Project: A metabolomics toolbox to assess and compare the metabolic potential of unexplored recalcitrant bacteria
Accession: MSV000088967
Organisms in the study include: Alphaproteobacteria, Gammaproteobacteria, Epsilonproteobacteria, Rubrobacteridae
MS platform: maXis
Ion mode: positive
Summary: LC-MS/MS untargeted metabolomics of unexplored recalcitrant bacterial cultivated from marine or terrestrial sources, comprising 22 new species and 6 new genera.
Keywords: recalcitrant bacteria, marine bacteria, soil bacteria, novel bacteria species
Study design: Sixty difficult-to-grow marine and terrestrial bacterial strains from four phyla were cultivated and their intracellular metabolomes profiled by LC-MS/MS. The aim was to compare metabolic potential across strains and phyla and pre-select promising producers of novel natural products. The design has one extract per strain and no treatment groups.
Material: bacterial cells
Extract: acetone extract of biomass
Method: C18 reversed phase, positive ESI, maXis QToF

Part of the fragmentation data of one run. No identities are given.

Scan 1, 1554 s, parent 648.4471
648.4473 999
310.2818 6
309.2784 22

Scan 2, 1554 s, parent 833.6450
833.6452 999
648.4503 10

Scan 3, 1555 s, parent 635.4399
635.4402 999
633.4471 35
362.9250 20
226.9517 61
90.9770 45

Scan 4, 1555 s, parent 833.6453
833.6447 999

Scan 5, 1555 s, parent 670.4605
670.4602 999
636.4424 11
635.9385 15
635.4391 24
309.2800 21
265.9615 24
226.9511 17

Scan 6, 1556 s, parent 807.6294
807.6290 999
670.9608 39
226.9507 40

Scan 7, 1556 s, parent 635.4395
635.4402 999
633.4484 34
362.9253 27
226.9508 140
90.9766 56

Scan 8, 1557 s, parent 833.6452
833.6448 999

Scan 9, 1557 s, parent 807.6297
807.6292 999
670.9645 85
670.4615 90
265.9621 86
226.9521 44

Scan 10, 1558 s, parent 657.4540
657.4540 999
655.4545 73
592.4969 52
591.4933 213

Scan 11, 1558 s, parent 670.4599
670.4607 999
310.2819 8
309.2778 27
265.9612 9

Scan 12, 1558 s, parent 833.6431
833.6444 999
802.0347 10
129.9869 13

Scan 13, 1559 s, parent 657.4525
657.4525 999
655.4533 55
592.4993 33
591.4946 116
90.9771 25

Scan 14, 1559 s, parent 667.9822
310.2823 198
309.2783 999

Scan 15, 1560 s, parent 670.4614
670.4611 999
310.2822 12
309.2782 31
265.9619 10

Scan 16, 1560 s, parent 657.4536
657.4540 999
655.4576 45
592.4987 26
591.4945 54

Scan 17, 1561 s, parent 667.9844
310.2825 215
309.2781 999

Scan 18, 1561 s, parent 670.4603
670.4603 999
310.2800 7
309.2787 35
265.9621 9

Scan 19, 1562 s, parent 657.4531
657.4536 999
655.4565 30
591.4952 32

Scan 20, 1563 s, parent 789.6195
789.6208 999
787.0466 26
670.9647 47
670.4615 71

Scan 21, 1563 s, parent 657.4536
657.4529 999
655.4522 34
591.4958 22
283.2631 21

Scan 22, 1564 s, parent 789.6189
789.6187 999
787.0447 16
670.4586 23

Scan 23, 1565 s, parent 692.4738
692.4741 999
657.9578 20
657.4539 32
309.2778 29

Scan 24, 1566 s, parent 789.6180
789.6190 999

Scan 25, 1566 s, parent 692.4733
692.4741 999
657.4517 11
310.2821 9
309.2779 36

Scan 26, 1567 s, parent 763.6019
763.6033 999
693.4758 47
692.9771 70

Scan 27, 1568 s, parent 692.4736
692.4736 999
310.2811 12
309.2787 32

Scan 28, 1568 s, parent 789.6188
789.6195 999

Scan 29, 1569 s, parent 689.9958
310.2808 193
309.2783 999

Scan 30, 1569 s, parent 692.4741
692.4742 999
310.2817 10
309.2785 34

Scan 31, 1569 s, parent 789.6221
789.6194 999
138.0546 14

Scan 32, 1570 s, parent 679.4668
679.4663 999
677.4734 40

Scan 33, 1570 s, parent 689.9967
310.2815 309
309.2786 999

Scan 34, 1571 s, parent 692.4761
692.4750 999
310.2839 8
309.2784 45

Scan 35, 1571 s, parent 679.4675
679.4677 999
677.4786 36
309.2797 28

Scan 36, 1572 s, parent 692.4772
692.4738 999
310.2820 11
309.2789 40

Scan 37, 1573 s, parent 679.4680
679.4648 999
677.4791 24
309.2780 24

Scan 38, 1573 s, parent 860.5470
794.5634 131
793.5602 451
792.5562 999
692.4748 72
144.0653 64
138.0548 132
126.0550 55

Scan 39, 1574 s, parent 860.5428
794.5647 130
793.5625 519
792.5582 999
144.0643 42
138.0546 121

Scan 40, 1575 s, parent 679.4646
679.4669 999

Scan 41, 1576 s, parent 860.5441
794.5664 134
793.5610 446
792.5573 999
144.0648 54
138.0551 188
126.0551 71

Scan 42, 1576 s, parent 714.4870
714.4882 999
679.4664 38
309.2782 37
265.9628 48

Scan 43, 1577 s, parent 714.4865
714.4871 999
309.2790 36
265.9625 18

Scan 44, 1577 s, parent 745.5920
745.5930 999
714.9872 53
714.4865 79
204.0853 36
138.0550 26
126.0547 26

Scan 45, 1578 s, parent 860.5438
794.5630 120
793.5598 427
792.5570 999
138.0550 162
126.0544 48

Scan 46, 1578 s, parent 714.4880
714.4882 999
309.2792 31
265.9612 10

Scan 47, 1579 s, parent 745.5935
745.5938 999
715.4908 25
714.9896 62
714.4891 120
204.0869 76
186.0768 30
138.0544 35

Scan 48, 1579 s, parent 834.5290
768.5483 106
767.5477 408
766.5422 999
138.0546 98
126.0553 46

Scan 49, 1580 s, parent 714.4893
714.4882 999
310.2831 12
309.2791 26

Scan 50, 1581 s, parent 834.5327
768.5483 125
767.5468 470
766.5428 999
138.0550 148
98.0599 47

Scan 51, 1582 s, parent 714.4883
714.4888 999
310.2801 7
309.2792 43

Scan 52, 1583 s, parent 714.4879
714.4885 999
310.2814 8
309.2796 29

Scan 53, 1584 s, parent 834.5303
768.5482 127
767.5463 507
766.5428 999
144.0659 56
138.0549 151

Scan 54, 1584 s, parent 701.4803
701.4801 999

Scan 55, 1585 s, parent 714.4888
714.4884 999
309.2789 24

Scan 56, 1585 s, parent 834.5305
768.5508 125
767.5471 408
766.5432 999
138.0550 142
126.0555 43

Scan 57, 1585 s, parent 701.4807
701.4803 999

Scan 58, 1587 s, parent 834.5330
768.5503 113
767.5472 432
766.5437 999
144.0659 44
138.0549 133
126.0547 44

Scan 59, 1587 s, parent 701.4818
701.4811 999

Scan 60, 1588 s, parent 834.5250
768.5489 120
767.5460 480
766.5426 999
144.0659 52
138.0550 160
126.0550 47
